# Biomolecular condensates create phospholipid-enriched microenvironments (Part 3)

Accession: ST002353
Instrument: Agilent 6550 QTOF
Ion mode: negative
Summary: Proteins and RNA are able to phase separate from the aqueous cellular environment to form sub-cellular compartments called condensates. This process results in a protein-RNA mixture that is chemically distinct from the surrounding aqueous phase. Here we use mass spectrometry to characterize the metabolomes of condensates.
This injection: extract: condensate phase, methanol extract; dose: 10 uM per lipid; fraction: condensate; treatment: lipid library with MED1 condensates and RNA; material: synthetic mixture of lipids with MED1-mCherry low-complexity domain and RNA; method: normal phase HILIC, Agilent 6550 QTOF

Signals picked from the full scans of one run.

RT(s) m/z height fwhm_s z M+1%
577 68.996 3.9e4 36 - -
577 170.082 3.4e4 12 - -
577 361.000 2.8e4 11 - -
577 141.017 2.7e4 13 - -
577 742.235 2.3e4 5 - -
578 241.110 3.8e4 40 - -
578 234.005 3.6e4 33 - -
578 800.400 3.3e4 13 - -
578 247.094 3.1e4 13 - -
578 188.982 2.9e4 37 - -
578 94.994 2.7e4 12 - -
578 94.981 2.3e4 13 - -
579 326.030 4.5e4 33 - -
579 365.064 3.5e4 9 - -
579 359.035 3.3e4 7 - -
579 162.983 2.9e4 33 - -
579 174.041 2.9e4 30 - -
579 417.071 2.7e4 31 - -
579 127.076 2.2e4 10 - -
580 233.925 4.1e4 12 - -
580 234.923 4.0e4 12 - -
580 252.015 3.5e4 15 - -
580 340.001 3.4e4 16 - -
580 161.021 2.7e4 29 - -
580 344.040 2.6e4 8 - -
580 313.063 2.4e4 4 - -
581 351.049 3.6e4 13 - -
581 343.999 2.4e4 6 - -
581 347.003 2.2e4 7 - -
581 190.035 2.1e4 4 - -
584 144.547 3.1e4 7 - -
585 604.180 4.5e4 7 - -
585 391.019 4.1e4 10 - -
585 1090.517 3.1e4 5 1 66
586 350.065 3.4e4 9 - -
588 1076.538 4.5e4 5 1 70
592 343.020 4.0e4 10 - -
592 354.697 3.9e4 7 - -
593 850.030 4.2e4 7 2 91
594 344.006 3.4e4 14 - -
594 1135.211 2.3e4 5 - -
594 242.987 1.7e4 15 - -
596 94.981 2.2e4 16 - -
596 1143.711 2.1e4 4 - -
596 419.170 2.1e4 12 - -
596 168.991 1.7e4 13 - -
596 253.144 1.6e4 13 - -
596 236.141 1.5e4 5 - -
597 895.044 4.3e4 17 2 96
597 201.088 3.5e4 12 - -
597 379.252 2.5e4 14 - -
597 199.170 2.4e4 17 - -
597 351.220 2.3e4 13 - -
597 211.134 2.0e4 16 - -
597 294.179 1.8e4 12 - -
597 118.993 1.7e4 14 - -
597 154.948 1.7e4 10 - -
597 44.997 1.6e4 4 - -
598 94.994 2.4e4 16 - -
598 256.236 2.4e4 18 - -
599 399.711 3.5e4 15 2 46
599 176.943 3.0e4 8 - -
599 186.974 2.9e4 35 - -
599 157.123 2.5e4 17 - -
599 668.290 2.3e4 13 - -
599 141.017 2.2e4 15 - -
599 405.158 2.1e4 13 - -
599 98.965 1.9e4 8 - -
599 220.989 1.6e4 15 - -
600 310.902 3.9e4 9 - -
600 582.377 3.8e4 8 - -
600 170.082 3.1e4 16 - -
600 728.256 2.5e4 10 - -
600 344.039 1.8e4 4 - -
600 612.208 1.8e4 12 - -
601 234.922 3.0e4 13 - -
601 233.925 2.9e4 14 - -
601 194.906 2.8e4 5 - -
601 391.009 2.5e4 7 - -
601 171.139 2.2e4 15 - -
601 365.060 1.9e4 12 - -
602 351.048 2.8e4 8 - -
602 369.059 2.6e4 6 - -
602 174.953 2.1e4 13 - -
602 127.076 1.9e4 13 - -
603 323.026 2.2e4 4 - -
603 171.101 1.7e4 14 - -
603 636.349 1.5e4 10 - -
604 131.035 4.0e4 19 - -
604 540.330 2.8e4 20 - -
604 269.139 1.6e4 13 - -
605 1142.710 2.2e4 13 2 119
616 403.690 3.4e4 4 - -
619 1100.481 2.7e4 8 - -
622 117.020 4.5e4 14 - -
622 238.892 4.2e4 12 - -
623 172.958 4.1e4 7 - -
623 130.945 3.7e4 5 - -
623 215.068 3.3e4 7 - -
623 261.073 3.2e4 5 - -
